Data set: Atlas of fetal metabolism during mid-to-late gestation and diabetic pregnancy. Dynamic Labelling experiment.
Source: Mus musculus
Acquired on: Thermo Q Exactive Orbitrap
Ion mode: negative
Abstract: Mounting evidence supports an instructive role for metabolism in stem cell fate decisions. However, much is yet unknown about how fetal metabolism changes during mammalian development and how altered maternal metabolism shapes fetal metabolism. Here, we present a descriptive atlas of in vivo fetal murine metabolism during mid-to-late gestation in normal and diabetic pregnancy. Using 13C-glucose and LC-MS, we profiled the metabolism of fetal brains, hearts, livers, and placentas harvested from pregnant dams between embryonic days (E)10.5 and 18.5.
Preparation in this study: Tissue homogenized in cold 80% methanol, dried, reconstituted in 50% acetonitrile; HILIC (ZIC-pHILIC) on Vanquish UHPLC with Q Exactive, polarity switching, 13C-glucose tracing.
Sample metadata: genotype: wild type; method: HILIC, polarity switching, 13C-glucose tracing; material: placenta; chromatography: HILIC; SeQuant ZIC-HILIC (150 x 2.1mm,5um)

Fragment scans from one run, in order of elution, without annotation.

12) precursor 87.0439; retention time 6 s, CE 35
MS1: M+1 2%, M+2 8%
ABUNDANT [>33%]: 87.0437 | LOW ABUNDANCE [<8%]: 51.9540,55.5195,74.4436

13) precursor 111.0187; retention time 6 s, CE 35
ABUNDANT [>33%]: 111.0186 | LESS ABUNDANT [8-33%]: 79.0531,80.0715

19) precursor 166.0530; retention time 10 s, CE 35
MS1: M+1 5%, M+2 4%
ABUNDANT [>33%]: 79.9559,166.0531 | LOW ABUNDANCE [<8%]: 80.9637

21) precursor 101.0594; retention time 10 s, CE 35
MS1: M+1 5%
ABUNDANT [>33%]: 101.0594 | LOW ABUNDANCE [<8%]: 56.5499,56.9943

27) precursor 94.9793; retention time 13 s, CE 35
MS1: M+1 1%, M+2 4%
ABUNDANT [>33%]: 76.9686,94.9792

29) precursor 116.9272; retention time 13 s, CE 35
ABUNDANT [>33%]: 116.9270 | LESS ABUNDANT [8-33%]: 73.0281,99.9244 | LOW ABUNDANCE [<8%]: 60.9917,65.9595

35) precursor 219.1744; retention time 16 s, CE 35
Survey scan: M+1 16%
ABUNDANT [>33%]: 219.1745 | LOW ABUNDANCE [<8%]: 91.9184

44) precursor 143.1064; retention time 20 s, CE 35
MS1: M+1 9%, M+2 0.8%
ABUNDANT [>33%]: 143.1063 | LESS ABUNDANT [8-33%]: 99.0438 | LOW ABUNDANCE [<8%]: 57.0237,71.9367,100.9243,115.0386

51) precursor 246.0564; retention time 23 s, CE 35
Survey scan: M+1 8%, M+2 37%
ABUNDANT [>33%]: 166.0531,196.0636 | LOW ABUNDANCE [<8%]: 79.9560,107.0747

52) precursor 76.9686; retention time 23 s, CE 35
ABUNDANT [>33%]: 76.9686 | LOW ABUNDANCE [<8%]: 59.9659,59.9840

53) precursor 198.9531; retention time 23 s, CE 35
ABUNDANT [>33%]: 180.9421,198.9530 | LESS ABUNDANT [8-33%]: 118.9677,128.9958,155.0702,181.8156 | LOW ABUNDANCE [<8%]: 57.0070

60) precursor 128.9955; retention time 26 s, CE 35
ABUNDANT [>33%]: 58.9925,68.9944,128.9956 | LESS ABUNDANT [8-33%]: 85.0281 | LOW ABUNDANCE [<8%]: 55.9142,111.0436,118.0353

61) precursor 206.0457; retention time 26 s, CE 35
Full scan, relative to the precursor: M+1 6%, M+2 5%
ABUNDANT [>33%]: 166.0531 | LESS ABUNDANT [8-33%]: 79.9560

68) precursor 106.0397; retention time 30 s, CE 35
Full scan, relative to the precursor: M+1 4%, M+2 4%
ABUNDANT [>33%]: 106.0396 | LESS ABUNDANT [8-33%]: 64.0179,65.0131 | LOW ABUNDANCE [<8%]: 87.8639

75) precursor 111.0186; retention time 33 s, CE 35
ABUNDANT [>33%]: 111.0186 | LESS ABUNDANT [8-33%]: 66.6840,85.2583,87.3165

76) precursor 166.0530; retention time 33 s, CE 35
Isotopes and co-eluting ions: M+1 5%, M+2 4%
ABUNDANT [>33%]: 79.9559,166.0531 | LOW ABUNDANCE [<8%]: 80.9637

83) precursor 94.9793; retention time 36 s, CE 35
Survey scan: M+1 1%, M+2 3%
ABUNDANT [>33%]: 76.9686,94.9792

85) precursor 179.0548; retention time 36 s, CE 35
ABUNDANT [>33%]: 68.9081,71.9228,87.0074,89.9730

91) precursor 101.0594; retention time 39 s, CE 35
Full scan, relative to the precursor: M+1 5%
ABUNDANT [>33%]: 101.0594 | LOW ABUNDANCE [<8%]: 56.9945,60.9918,80.9076

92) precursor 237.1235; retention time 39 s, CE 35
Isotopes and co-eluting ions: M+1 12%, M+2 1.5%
ABUNDANT [>33%]: 237.1239 | LESS ABUNDANT [8-33%]: 193.1333 | LOW ABUNDANCE [<8%]: 166.0529,217.9521

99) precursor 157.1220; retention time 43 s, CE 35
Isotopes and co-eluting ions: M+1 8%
ABUNDANT [>33%]: 157.1222 | LESS ABUNDANT [8-33%]: 113.0596 | LOW ABUNDANCE [<8%]: 77.0165

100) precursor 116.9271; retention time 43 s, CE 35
ABUNDANT [>33%]: 116.9270 | LESS ABUNDANT [8-33%]: 73.0280,99.9244

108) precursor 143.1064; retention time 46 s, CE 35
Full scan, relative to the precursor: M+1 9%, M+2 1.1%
ABUNDANT [>33%]: 143.1063 | LESS ABUNDANT [8-33%]: 99.0434 | LOW ABUNDANCE [<8%]: 55.9198,60.0808,78.9987,87.0953,97.0650,100.9248,132.1724

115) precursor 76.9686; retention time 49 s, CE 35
ABUNDANT [>33%]: 76.9686 | LOW ABUNDANCE [<8%]: 59.9658

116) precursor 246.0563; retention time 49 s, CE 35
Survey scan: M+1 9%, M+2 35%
ABUNDANT [>33%]: 166.0532,196.0637 | LOW ABUNDANCE [<8%]: 70.9006,91.0176,130.1670

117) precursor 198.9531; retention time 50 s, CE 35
ABUNDANT [>33%]: 180.9421,198.9529 | LESS ABUNDANT [8-33%]: 109.0636,128.9955,148.0614,194.8433 | LOW ABUNDANCE [<8%]: 54.0166,114.9011

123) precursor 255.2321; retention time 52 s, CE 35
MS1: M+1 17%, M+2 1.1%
ABUNDANT [>33%]: 255.2323 | LOW ABUNDANCE [<8%]: 166.0531

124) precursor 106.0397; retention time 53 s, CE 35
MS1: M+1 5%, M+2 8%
ABUNDANT [>33%]: 106.0397 | LESS ABUNDANT [8-33%]: 65.0132 | LOW ABUNDANCE [<8%]: 62.5021,64.0179,77.5663,80.1428

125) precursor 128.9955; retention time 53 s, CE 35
ABUNDANT [>33%]: 58.9925,68.9943,128.9956 | LESS ABUNDANT [8-33%]: 85.0281 | LOW ABUNDANCE [<8%]: 56.0469,73.0283,85.0647,94.9695

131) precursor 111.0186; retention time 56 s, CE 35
ABUNDANT [>33%]: 111.0185 | LESS ABUNDANT [8-33%]: 69.9716,83.0483

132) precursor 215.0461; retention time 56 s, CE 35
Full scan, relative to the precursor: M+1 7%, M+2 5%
ABUNDANT [>33%]: 166.0531 | LOW ABUNDANCE [<8%]: 60.3200,71.4389,79.9559,88.7514,168.1116,169.2678

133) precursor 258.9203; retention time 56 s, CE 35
ABUNDANT [>33%]: 214.9117,240.9107,258.9204 | LESS ABUNDANT [8-33%]: 202.8510

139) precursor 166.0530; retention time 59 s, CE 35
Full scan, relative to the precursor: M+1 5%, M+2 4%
ABUNDANT [>33%]: 79.9559,166.0531 | LOW ABUNDANCE [<8%]: 80.9638

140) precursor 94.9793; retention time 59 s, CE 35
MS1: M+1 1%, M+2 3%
ABUNDANT [>33%]: 76.9686,94.9792

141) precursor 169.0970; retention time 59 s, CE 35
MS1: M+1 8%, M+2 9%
ABUNDANT [>33%]: 169.0971 | LOW ABUNDANCE [<8%]: 50.9234,60.0080,71.0124,94.0788,125.0958,140.0698

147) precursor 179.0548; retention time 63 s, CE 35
ABUNDANT [>33%]: 90.9223,108.9325,161.0441,179.0554

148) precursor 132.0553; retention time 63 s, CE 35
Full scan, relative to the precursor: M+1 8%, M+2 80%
ABUNDANT [>33%]: 115.9192 | LOW ABUNDANCE [<8%]: 62.9651,63.9255,68.9942

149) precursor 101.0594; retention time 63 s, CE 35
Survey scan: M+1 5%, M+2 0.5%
ABUNDANT [>33%]: 101.0594 | LOW ABUNDANCE [<8%]: 55.3498,56.9944,69.3952,74.6720,76.3366,79.6743,79.7128,83.5658,85.1923

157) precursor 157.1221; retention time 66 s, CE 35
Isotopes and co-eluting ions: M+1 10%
ABUNDANT [>33%]: 157.1221 | LESS ABUNDANT [8-33%]: 113.0594 | LOW ABUNDANCE [<8%]: 53.9933,61.0883,123.9037,129.0544,130.0395,134.9720

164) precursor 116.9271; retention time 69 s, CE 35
ABUNDANT [>33%]: 116.9270 | LESS ABUNDANT [8-33%]: 73.0281,99.9245 | LOW ABUNDANCE [<8%]: 99.0071

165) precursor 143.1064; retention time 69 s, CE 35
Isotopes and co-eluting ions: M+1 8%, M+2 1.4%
ABUNDANT [>33%]: 143.1063 | LESS ABUNDANT [8-33%]: 99.0438 | LOW ABUNDANCE [<8%]: 62.0597,91.9726,97.0649,100.9246,125.0599,132.8340

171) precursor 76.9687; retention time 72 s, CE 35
ABUNDANT [>33%]: 76.9686 | LOW ABUNDANCE [<8%]: 59.9659

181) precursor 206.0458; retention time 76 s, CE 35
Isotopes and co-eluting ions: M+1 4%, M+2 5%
ABUNDANT [>33%]: 166.0532 | LOW ABUNDANCE [<8%]: 79.9559

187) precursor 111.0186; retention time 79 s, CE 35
ABUNDANT [>33%]: 111.0184 | LESS ABUNDANT [8-33%]: 93.8570,93.9466

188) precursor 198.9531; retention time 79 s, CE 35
ABUNDANT [>33%]: 180.9424,198.9532 | LESS ABUNDANT [8-33%]: 93.0697,111.0798,128.9954,155.0697 | LOW ABUNDANCE [<8%]: 51.0613,62.0151

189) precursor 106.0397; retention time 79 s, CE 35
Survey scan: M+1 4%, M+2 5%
ABUNDANT [>33%]: 106.0396 | LESS ABUNDANT [8-33%]: 64.0179,65.0132 | LOW ABUNDANCE [<8%]: 97.9302

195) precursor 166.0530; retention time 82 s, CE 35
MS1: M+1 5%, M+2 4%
ABUNDANT [>33%]: 79.9559,166.0531 | LOW ABUNDANCE [<8%]: 80.9638

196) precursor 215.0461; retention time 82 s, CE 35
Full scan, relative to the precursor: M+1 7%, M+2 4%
ABUNDANT [>33%]: 166.0530 | LESS ABUNDANT [8-33%]: 79.9561 | LOW ABUNDANCE [<8%]: 71.9731,114.9936

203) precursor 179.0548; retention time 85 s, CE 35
ABUNDANT [>33%]: 87.0073,90.9218,108.9325,161.0438,179.0559

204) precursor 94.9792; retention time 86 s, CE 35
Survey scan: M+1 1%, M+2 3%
ABUNDANT [>33%]: 76.9686,94.9792

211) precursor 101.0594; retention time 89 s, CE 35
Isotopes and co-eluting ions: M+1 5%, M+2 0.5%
ABUNDANT [>33%]: 101.0594 | LOW ABUNDANCE [<8%]: 54.9875,56.9943,60.9916,69.9087,89.0321
